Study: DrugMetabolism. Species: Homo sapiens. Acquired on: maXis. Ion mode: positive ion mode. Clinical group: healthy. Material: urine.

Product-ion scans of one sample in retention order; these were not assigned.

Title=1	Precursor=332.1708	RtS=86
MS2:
105.0277 / 6.6%
111.0367 / 3.4%
130.0569 / 4.3%
149.0563 / 100.0%
150.0592 / 14.3%
173.0961 / 3.7%
178.0025 / 5.1%
183.1485 / 3.1%
197.0599 / 4.6%
198.0708 / 4.0%
203.9691 / 4.1%
206.0149 / 5.0%
213.0712 / 10.1%
224.0214 / 5.6%
267.1395 / 3.6%
270.0937 / 5.6%
287.9993 / 5.7%
289.9762 / 4.4%
305.9955 / 8.4%
329.0117 / 7.4%
330.0190 / 3.6%
332.1744 / 39.7%
END

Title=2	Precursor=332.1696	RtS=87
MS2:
85.0321 / 5.4%
123.0756 / 3.2%
133.0863 / 4.1%
149.0568 / 100.0%
150.0571 / 8.4%
187.9935 / 3.1%
192.0091 / 5.4%
199.0089 / 3.8%
210.9814 / 3.5%
213.0757 / 14.3%
226.8790 / 4.3%
266.1312 / 3.2%
268.1221 / 3.1%
269.9686 / 5.7%
284.1407 / 3.5%
307.0948 / 3.4%
320.0174 / 3.7%
327.7635 / 5.8%
329.0019 / 3.7%
330.1517 / 5.1%
332.1700 / 37.1%
END

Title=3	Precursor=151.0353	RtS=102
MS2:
89.0544 / 7.5%
119.0424 / 7.2%
131.9252 / 8.0%
132.0007 / 4.1%
137.0058 / 8.2%
139.0384 / 6.5%
151.0367 / 100.0%
END

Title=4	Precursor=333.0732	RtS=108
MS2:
105.0267 / 5.1%
133.0494 / 5.0%
149.0575 / 100.0%
150.0331 / 3.0%
150.0609 / 16.0%
169.0039 / 20.1%
201.0307 / 7.2%
202.0347 / 6.9%
212.9396 / 3.5%
228.0025 / 3.9%
262.9700 / 3.9%
270.9293 / 5.5%
END

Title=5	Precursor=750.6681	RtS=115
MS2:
248.0671 / 12.4%
259.1106 / 8.6%
266.0601 / 9.1%
274.1572 / 8.1%
281.1170 / 12.4%
286.1429 / 22.0%
296.8604 / 9.6%
369.0079 / 9.6%
375.9828 / 9.6%
438.8332 / 9.1%
441.1337 / 9.6%
455.1673 / 14.4%
484.8611 / 9.6%
531.9635 / 12.9%
540.3978 / 13.4%
540.6757 / 13.4%
554.4316 / 11.0%
558.7057 / 8.1%
563.7709 / 8.6%
570.9329 / 9.6%
594.2645 / 8.6%
607.0602 / 8.6%
619.2969 / 11.0%
619.9835 / 11.0%
622.0364 / 7.7%
652.0023 / 8.6%
652.9666 / 8.6%
657.5990 / 9.6%
682.8562 / 7.7%
727.9373 / 7.7%
736.2908 / 9.6%
750.6695 / 100.0%
END

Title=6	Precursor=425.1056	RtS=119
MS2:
101.0536 / 4.1%
105.0260 / 3.9%
128.9589 / 2.5%
180.0672 / 3.4%
180.9882 / 4.1%
190.0462 / 2.5%
203.0660 / 3.8%
209.0869 / 3.4%
214.0447 / 2.8%
217.9720 / 2.8%
223.9723 / 3.2%
227.1411 / 3.4%
230.0136 / 3.8%
231.0493 / 3.7%
233.0057 / 2.3%
236.0618 / 2.5%
242.1042 / 2.5%
243.1061 / 3.2%
246.0858 / 2.8%
249.0730 / 44.9%
250.0755 / 5.1%
252.0983 / 2.3%
311.1235 / 4.9%
312.0472 / 4.1%
323.0726 / 3.1%
331.0199 / 3.2%
358.1414 / 4.9%
361.0340 / 2.8%
403.4453 / 4.6%
425.1065 / 100.0%
END

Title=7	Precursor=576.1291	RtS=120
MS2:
174.0194 / 4.4%
180.0619 / 4.2%
192.0318 / 4.2%
210.0408 / 4.1%
218.0115 / 6.5%
236.0234 / 9.6%
254.0315 / 18.5%
327.1018 / 6.0%
345.1130 / 5.0%
353.0791 / 3.4%
371.0929 / 5.7%
397.0705 / 39.3%
398.0720 / 8.2%
415.0810 / 100.0%
416.0865 / 16.8%
END

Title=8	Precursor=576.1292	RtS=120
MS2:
174.0203 / 4.1%
192.0307 / 7.0%
210.0413 / 3.7%
218.0107 / 7.7%
236.0211 / 11.1%
254.0329 / 12.6%
327.1015 / 6.6%
345.1116 / 5.6%
353.0837 / 3.3%
371.0924 / 4.1%
397.0709 / 38.6%
398.0748 / 8.0%
415.0819 / 100.0%
416.0849 / 22.4%
417.0758 / 3.1%
END

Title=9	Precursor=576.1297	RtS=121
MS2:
174.0225 / 3.0%
192.0320 / 4.9%
218.0115 / 5.5%
236.0203 / 9.7%
254.0326 / 12.5%
272.0444 / 4.6%
327.1021 / 5.5%
345.1086 / 4.5%
353.0792 / 3.3%
371.0899 / 4.4%
397.0710 / 51.5%
398.0728 / 11.8%
415.0818 / 100.0%
416.0838 / 17.1%
417.0865 / 4.0%
END

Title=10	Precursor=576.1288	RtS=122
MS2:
180.0647 / 3.4%
192.0321 / 5.6%
210.0438 / 4.7%
218.0104 / 3.0%
236.0221 / 7.7%
254.0324 / 10.9%
327.1038 / 4.7%
397.0704 / 40.8%
398.0759 / 11.3%
415.0809 / 100.0%
416.0845 / 22.6%
417.0824 / 5.5%
END

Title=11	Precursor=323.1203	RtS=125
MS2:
85.0202 / 13.9%
121.0221 / 29.6%
126.0499 / 16.5%
137.0536 / 19.1%
146.0254 / 20.0%
158.9924 / 23.5%
160.1077 / 21.7%
166.9420 / 21.7%
169.1215 / 22.6%
176.0181 / 20.9%
189.1042 / 18.3%
194.0740 / 18.3%
205.1296 / 16.5%
211.0623 / 13.9%
234.0005 / 14.8%
246.0405 / 15.6%
253.0019 / 20.9%
253.0973 / 26.1%
260.0256 / 18.3%
261.0317 / 26.1%
261.1687 / 17.4%
275.9963 / 22.6%
278.0172 / 22.6%
279.9946 / 100.0%
295.0137 / 50.4%
296.0563 / 17.4%
306.1553 / 34.8%
308.0300 / 77.4%
319.1915 / 22.6%
320.9101 / 29.6%
323.1218 / 75.6%
END

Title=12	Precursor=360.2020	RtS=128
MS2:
85.0223 / 4.0%
141.0159 / 3.0%
153.0870 / 11.0%
162.0523 / 4.2%
163.0745 / 15.0%
164.0903 / 3.2%
165.0801 / 3.6%
177.0440 / 4.2%
183.0623 / 3.6%
212.1225 / 3.2%
217.0463 / 5.1%
221.1218 / 7.4%
223.0892 / 3.4%
233.0234 / 3.8%
237.1106 / 8.9%
238.0496 / 7.0%
243.1370 / 4.5%
255.1163 / 12.1%
257.0274 / 5.5%
273.9872 / 3.8%
282.0527 / 5.9%
282.1266 / 4.5%
283.1164 / 5.3%
288.0251 / 6.8%
299.1903 / 4.9%
301.1320 / 5.1%
314.1931 / 16.3%
315.1878 / 7.2%
321.0046 / 5.3%
328.1307 / 5.5%
329.0665 / 4.7%
343.1838 / 4.4%
350.0268 / 5.5%
358.0377 / 4.4%
358.1170 / 4.7%
360.2001 / 100.0%
END

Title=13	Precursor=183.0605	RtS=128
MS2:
141.9534 / 29.7%
148.9727 / 8.1%
155.0702 / 5.4%
159.9624 / 11.2%
161.9735 / 6.1%
165.0983 / 5.7%
177.9636 / 6.4%
183.0619 / 100.0%
END

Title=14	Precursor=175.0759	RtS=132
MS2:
97.0590 / 70.3%
98.0662 / 6.1%
115.0700 / 58.0%
133.0956 / 6.1%
156.1008 / 4.9%
175.0766 / 100.0%
END

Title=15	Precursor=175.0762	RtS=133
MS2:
97.0585 / 39.4%
105.0275 / 7.0%
105.0642 / 4.8%
115.0712 / 100.0%
116.0735 / 4.5%
117.0722 / 9.9%
121.0986 / 6.5%
128.0179 / 6.8%
132.0784 / 8.7%
133.0005 / 9.9%
141.0861 / 4.8%
175.0749 / 53.8%
END

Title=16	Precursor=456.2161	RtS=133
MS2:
97.0558 / 3.1%
115.0712 / 8.8%
116.0757 / 5.3%
129.9796 / 5.3%
130.0502 / 3.7%
146.1147 / 5.3%
175.0752 / 100.0%
176.0819 / 12.2%
190.0254 / 4.5%
192.1039 / 77.2%
193.1041 / 10.0%
193.1488 / 3.9%
196.0902 / 6.3%
197.1455 / 5.3%
198.1138 / 6.3%
242.0449 / 3.1%
249.1562 / 4.5%
255.0135 / 3.1%
265.1121 / 16.1%
277.1305 / 3.2%
277.1726 / 3.5%
282.0997 / 3.9%
289.0650 / 7.1%
301.1510 / 3.7%
318.0814 / 4.0%
334.0054 / 3.9%
346.9776 / 3.9%
355.0344 / 4.5%
385.9630 / 3.7%
396.1618 / 3.1%
411.0611 / 5.0%
429.0299 / 4.0%
429.0729 / 7.1%
435.9676 / 4.7%
END

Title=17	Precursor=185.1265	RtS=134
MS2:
86.0910 / 12.0%
87.0930 / 6.1%
107.0844 / 8.7%
116.0499 / 4.8%
128.9537 / 5.9%
131.0300 / 4.8%
140.0985 / 4.3%
140.1216 / 6.1%
157.1350 / 32.4%
163.9373 / 4.6%
163.9628 / 4.3%
169.1198 / 7.1%
185.1266 / 100.0%
END

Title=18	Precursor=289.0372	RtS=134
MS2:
123.0396 / 5.2%
131.0185 / 7.3%
131.0456 / 61.0%
132.0490 / 3.5%
145.0610 / 9.2%
149.0564 / 38.0%
163.0726 / 10.6%
164.0791 / 3.5%
191.0679 / 8.0%
192.0658 / 4.2%
202.9964 / 9.3%
204.9968 / 3.1%
209.0779 / 7.1%
229.0156 / 100.0%
230.0185 / 11.3%
231.0169 / 5.4%
235.1558 / 4.0%
243.0300 / 5.9%
271.0297 / 6.1%
287.0955 / 5.7%
287.1604 / 3.1%
289.0364 / 37.8%
END

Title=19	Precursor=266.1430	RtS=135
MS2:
84.0390 / 14.0%
85.0231 / 90.5%
91.0482 / 7.0%
105.0291 / 14.3%
106.0357 / 7.9%
107.0482 / 5.9%
119.0585 / 5.6%
123.0411 / 12.9%
129.0630 / 18.8%
130.0465 / 61.2%
136.0740 / 19.7%
137.0913 / 5.1%
147.0690 / 11.8%
149.0634 / 9.6%
151.0379 / 7.6%
166.0755 / 7.9%
169.0554 / 21.4%
180.9592 / 4.5%
199.0244 / 12.1%
205.0711 / 4.8%
207.0643 / 100.0%
208.0648 / 16.6%
213.9702 / 4.8%
217.0418 / 16.0%
222.0402 / 5.3%
231.1449 / 8.4%
240.0473 / 10.4%
241.0387 / 7.0%
246.0826 / 6.7%
247.1114 / 9.0%
248.0645 / 8.4%
248.0961 / 20.2%
249.0746 / 5.1%
250.2934 / 4.5%
262.9929 / 6.5%
END

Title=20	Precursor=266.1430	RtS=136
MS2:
85.0206 / 32.2%
86.0233 / 16.7%
105.0272 / 19.0%
106.9946 / 8.1%
107.0437 / 28.3%
119.0559 / 7.8%
129.0616 / 7.0%
130.0459 / 100.0%
131.0460 / 6.2%
139.1067 / 10.9%
146.0315 / 6.2%
147.0681 / 14.7%
151.0451 / 7.0%
172.9468 / 6.6%
177.0719 / 9.3%
200.9492 / 10.1%
207.0637 / 95.0%
208.0656 / 20.9%
212.0463 / 14.0%
217.0371 / 18.2%
238.1564 / 8.9%
244.9792 / 18.2%
248.0907 / 37.2%
248.9710 / 7.8%
251.1592 / 10.1%
262.9779 / 14.0%
END

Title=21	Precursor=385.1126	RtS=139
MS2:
123.0388 / 4.4%
137.0532 / 3.5%
139.0348 / 4.2%
147.0424 / 3.7%
149.0544 / 49.8%
150.0593 / 3.9%
163.0708 / 4.2%
175.1424 / 3.3%
176.1535 / 3.2%
191.0686 / 13.5%
192.0673 / 7.4%
209.0795 / 100.0%
210.0815 / 9.4%
227.0916 / 6.8%
END

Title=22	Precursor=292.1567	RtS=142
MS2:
83.0374 / 2.1%
85.0206 / 2.9%
89.0367 / 14.1%
90.0397 / 2.5%
107.0787 / 2.4%
132.0888 / 1.9%
133.0348 / 1.5%
161.0540 / 1.2%
163.9741 / 1.5%
164.0265 / 1.2%
175.0845 / 1.7%
185.0792 / 7.8%
191.1060 / 1.7%
194.0075 / 1.7%
230.1447 / 1.2%
231.0199 / 1.3%
239.1671 / 1.7%
266.0858 / 1.5%
282.0014 / 1.2%
290.1988 / 1.8%
292.1580 / 100.0%
END

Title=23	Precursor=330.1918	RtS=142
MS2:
81.0620 / 2.1%
85.0221 / 1.8%
116.0647 / 1.6%
123.0742 / 6.4%
123.1153 / 2.4%
124.0782 / 1.6%
147.0544 / 1.5%
147.1055 / 2.6%
149.0567 / 29.2%
151.0746 / 17.2%
151.1132 / 1.6%
153.0703 / 1.7%
154.0818 / 19.2%
168.8902 / 1.8%
169.0867 / 3.9%
185.1711 / 3.2%
188.0755 / 1.9%
209.0760 / 2.3%
211.1216 / 1.5%
211.1450 / 3.2%
217.0587 / 1.6%
225.1065 / 2.7%
229.1657 / 1.8%
231.0946 / 1.5%
245.0731 / 1.8%
246.0982 / 1.9%
248.9700 / 1.5%
253.1023 / 6.6%
270.0977 / 1.6%
271.1154 / 2.3%
298.1574 / 3.7%
319.0550 / 1.5%
322.0652 / 1.7%
328.0981 / 1.5%
328.1787 / 3.1%
330.1899 / 100.0%
END

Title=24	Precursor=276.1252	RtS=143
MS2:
85.0228 / 6.6%
93.0660 / 5.3%
104.0459 / 15.1%
116.0673 / 42.4%
117.0649 / 5.8%
121.0606 / 13.9%
122.0685 / 4.8%
125.0219 / 5.6%
127.0195 / 7.8%
127.0704 / 6.6%
135.0765 / 42.7%
137.0574 / 5.6%
139.0765 / 6.1%
153.0892 / 14.9%
161.0914 / 5.3%
163.0735 / 57.6%
164.0762 / 11.9%
181.0826 / 66.7%
189.0919 / 7.3%
190.0938 / 6.1%
192.0273 / 7.1%
199.0251 / 4.8%
199.0929 / 30.6%
200.0991 / 4.8%
212.1603 / 7.3%
228.1443 / 7.3%
247.1000 / 4.8%
248.1129 / 6.3%
252.0285 / 5.8%
254.0406 / 4.8%
259.0996 / 100.0%
260.1039 / 13.6%
261.0739 / 5.6%
266.0283 / 7.1%
270.1741 / 4.5%
276.1248 / 63.6%
END

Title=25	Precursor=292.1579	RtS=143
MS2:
89.0405 / 6.6%
90.0305 / 4.2%
120.0803 / 7.1%
144.1015 / 4.5%
163.0914 / 4.5%
177.0577 / 5.2%
184.0054 / 7.8%
185.0728 / 4.2%
192.1131 / 7.5%
196.0395 / 6.4%
196.0629 / 5.9%
199.0814 / 6.6%
204.1432 / 4.7%
220.0216 / 4.0%
221.0050 / 4.0%
224.9897 / 5.4%
231.1292 / 3.8%
233.0890 / 6.8%
237.0283 / 5.6%
259.0392 / 5.2%
282.0314 / 4.7%
289.9179 / 4.7%
292.1572 / 100.0%
END

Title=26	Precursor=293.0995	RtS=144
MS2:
89.0365 / 3.3%
91.0495 / 5.1%
103.0517 / 3.3%
107.0413 / 3.0%
123.0554 / 3.6%
135.0456 / 4.6%
160.0610 / 4.5%
193.0145 / 3.0%
193.0934 / 3.1%
212.1040 / 5.2%
219.1148 / 3.9%
230.1326 / 3.7%
233.0826 / 3.0%
234.0786 / 3.0%
238.0672 / 4.8%
249.1183 / 3.1%
255.1084 / 2.8%
255.1495 / 3.4%
265.0838 / 2.8%
274.2054 / 3.4%
277.1242 / 2.5%
288.9410 / 5.8%
291.2060 / 2.4%
293.0983 / 100.0%
END

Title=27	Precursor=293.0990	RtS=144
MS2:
89.0350 / 6.6%
131.0483 / 20.9%
137.0563 / 9.5%
149.0546 / 7.3%
159.9404 / 7.9%
174.1252 / 8.9%
175.0032 / 7.6%
176.0661 / 7.3%
178.0645 / 7.6%
195.0663 / 8.2%
213.1192 / 7.3%
215.8375 / 7.0%
230.1464 / 9.5%
232.1530 / 14.6%
233.0483 / 10.1%
233.0805 / 34.2%
252.9272 / 6.3%
257.1046 / 6.6%
277.2077 / 11.7%
283.0210 / 5.1%
291.1193 / 6.0%
291.3011 / 11.1%
293.0984 / 100.0%
END

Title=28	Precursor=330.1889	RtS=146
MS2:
105.0279 / 5.8%
123.0754 / 3.9%
124.0776 / 6.5%
127.0325 / 6.2%
130.0568 / 5.3%
149.0576 / 89.4%
151.0720 / 37.5%
165.0502 / 6.7%
175.1064 / 5.1%
179.1046 / 4.6%
184.0920 / 4.2%
202.0691 / 4.2%
215.1377 / 7.2%
219.7747 / 4.4%
225.1105 / 22.0%
233.0921 / 4.4%
249.0340 / 10.2%
257.1149 / 6.9%
271.0273 / 17.6%
271.1229 / 6.7%
272.0377 / 5.3%
272.1558 / 6.2%
273.0891 / 4.4%
277.0439 / 4.6%
297.0053 / 7.4%
301.9722 / 7.2%
305.9768 / 5.1%
311.0938 / 5.1%
315.1266 / 5.1%
328.1888 / 4.4%
328.2150 / 9.5%
330.1900 / 100.0%
END

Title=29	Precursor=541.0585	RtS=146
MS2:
147.0398 / 4.7%
155.1125 / 5.2%
156.0076 / 26.7%
157.9834 / 5.2%
163.0694 / 5.2%
209.1138 / 4.3%
211.0024 / 4.5%
215.1410 / 4.3%
220.1026 / 9.5%
239.0856 / 5.2%
263.1504 / 7.3%
267.1307 / 12.3%
269.1655 / 9.9%
271.0296 / 100.0%
272.0316 / 21.1%
273.0280 / 18.7%
274.1814 / 5.2%
333.1214 / 6.0%
334.9455 / 4.9%
337.0834 / 9.0%
337.1057 / 6.7%
338.1246 / 6.0%
365.0402 / 4.5%
365.1246 / 4.7%
367.1310 / 4.5%
376.2320 / 5.2%
418.0685 / 6.7%
419.1672 / 4.9%
419.9641 / 8.8%
422.1223 / 5.4%
467.5561 / 5.6%
478.5829 / 4.7%
483.6885 / 8.4%
495.2878 / 7.1%
522.2177 / 5.2%
533.9784 / 4.5%
END

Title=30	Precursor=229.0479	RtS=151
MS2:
93.0657 / 4.5%
107.0805 / 4.0%
128.9505 / 4.2%
129.0713 / 5.0%
133.0974 / 2.8%
146.9595 / 3.5%
148.1143 / 3.8%
149.0916 / 4.0%
151.1053 / 4.0%
155.0678 / 3.8%
157.0646 / 6.4%
158.0645 / 5.6%
158.9598 / 5.0%
159.9679 / 3.0%
168.0558 / 4.0%
174.0563 / 2.8%
183.0833 / 3.0%
185.0551 / 14.1%
186.9552 / 4.3%
199.0597 / 5.0%
199.8975 / 3.0%
206.0669 / 5.2%
211.1329 / 8.7%
229.0488 / 100.0%
END
